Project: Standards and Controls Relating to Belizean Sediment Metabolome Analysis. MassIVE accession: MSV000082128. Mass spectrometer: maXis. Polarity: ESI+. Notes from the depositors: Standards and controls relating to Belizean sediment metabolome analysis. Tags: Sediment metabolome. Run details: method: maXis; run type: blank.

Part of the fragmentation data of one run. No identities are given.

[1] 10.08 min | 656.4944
**LOW (≤ 8 %)** 103.0734 147.1001 257.2357 639.4676
**MID (8–33 %)** 256.2343
**HIGH (> 33 %)** 255.2308 656.4941

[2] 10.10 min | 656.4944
**LOW (≤ 8 %)** 103.0740 133.0844 147.1034
**MID (8–33 %)** 256.2336
**HIGH (> 33 %)** 255.2312 656.4952

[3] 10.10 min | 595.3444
**LOW (≤ 8 %)** 87.0400 97.0972 103.0780 127.1438 133.0862 221.1340 251.0280 251.1248 256.2316 258.0724 282.2862 286.1768 346.2273 370.6587 387.3153 481.2756 537.2624 539.2755 540.2853 563.8271 568.3237 592.3722 592.4189 592.7077 593.4016
**MID (8–33 %)** 255.2319
**HIGH (> 33 %)** 593.3287 595.3455

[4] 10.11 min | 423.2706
**LOW (≤ 8 %)** 101.9471 124.1189 133.0901 151.0952 153.1317 171.0104 202.0281 240.1544 264.1177 267.1401 279.1172 302.2464 307.2033 338.2198 356.2300 368.2426 378.3206 405.3167 405.3523 406.3073 421.1656 421.2590 421.3283 421.6924
**MID (8–33 %)** 89.0591 195.1209 377.3317
**HIGH (> 33 %)** 423.2734

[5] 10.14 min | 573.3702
**MID (8–33 %)** 189.0914 295.1199 323.1420 351.2180 380.2147 525.3085 570.4548
**HIGH (> 33 %)** 133.0850 203.1067 231.0997 249.1130 249.1473 256.2344 257.2346 277.1432 305.1398 305.1735 333.1716 341.1218 397.2758 423.2044 425.2143 451.2299 471.2928 499.2945 527.3187 528.3273 553.4264

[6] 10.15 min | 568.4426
**LOW (≤ 8 %)** 103.0740 147.1031 303.1177 497.3100
**MID (8–33 %)** 256.2335
**HIGH (> 33 %)** 255.2314 568.4416

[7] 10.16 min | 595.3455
**LOW (≤ 8 %)** 103.0776 117.0797 118.0901 133.0840 144.0742 147.0969 162.0423 168.1018 175.1380 177.1122 183.2136 191.1257 221.1414 251.1873 256.2330 299.2524 324.2571 346.0844 403.1681 537.2615 548.8583 567.3112 591.7948 592.4178 592.8795
**MID (8–33 %)** 255.2273
**HIGH (> 33 %)** 593.3281 595.3443

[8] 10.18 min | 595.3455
**LOW (≤ 8 %)** 89.0596 133.0860 147.1028 177.1094 210.1143 212.1320 221.1383 243.1478 251.1256 256.2305 258.1494 279.8241 322.2378 331.1590 339.7264 345.7582 375.1945 548.3516 548.8526 556.9031 577.3832 591.8705 592.3677 592.4289 593.3949
**MID (8–33 %)** 255.2314
**HIGH (> 33 %)** 593.3295 595.3429

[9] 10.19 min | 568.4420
**LOW (≤ 8 %)** 89.0586 117.0884 131.0696 147.0816 173.0561 179.0344 191.1263 201.0569 221.1131 247.0626 251.0532 257.2384 262.0856 277.1018 283.2627 285.2706 337.7614 377.1992 451.2339 452.2342 479.2557 480.2944 497.2764 565.3190
**MID (8–33 %)** 103.0744 256.2351
**HIGH (> 33 %)** 255.2304 568.4410

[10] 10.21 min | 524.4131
**LOW (≤ 8 %)** 89.0598 103.0777 133.0797 133.0969 147.0981 253.2169 257.2401 315.2707 395.4802 413.2836 486.7415 495.8119 508.3956 521.2977
**MID (8–33 %)** 256.2355
**HIGH (> 33 %)** 255.2315 524.4149

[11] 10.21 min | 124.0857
**LOW (≤ 8 %)** 108.0446 115.9390 116.9686
**HIGH (> 33 %)** 124.0827

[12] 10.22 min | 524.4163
**LOW (≤ 8 %)** 80.0537 103.0755 188.1008 189.0860 254.8149 283.2625 304.9455 328.8349 329.2312 332.0344 333.1294 338.7364 356.9975 386.2643 507.3871 510.3964 518.3331 521.3120 522.3134
**MID (8–33 %)** 256.2337
**HIGH (> 33 %)** 255.2315 524.4150
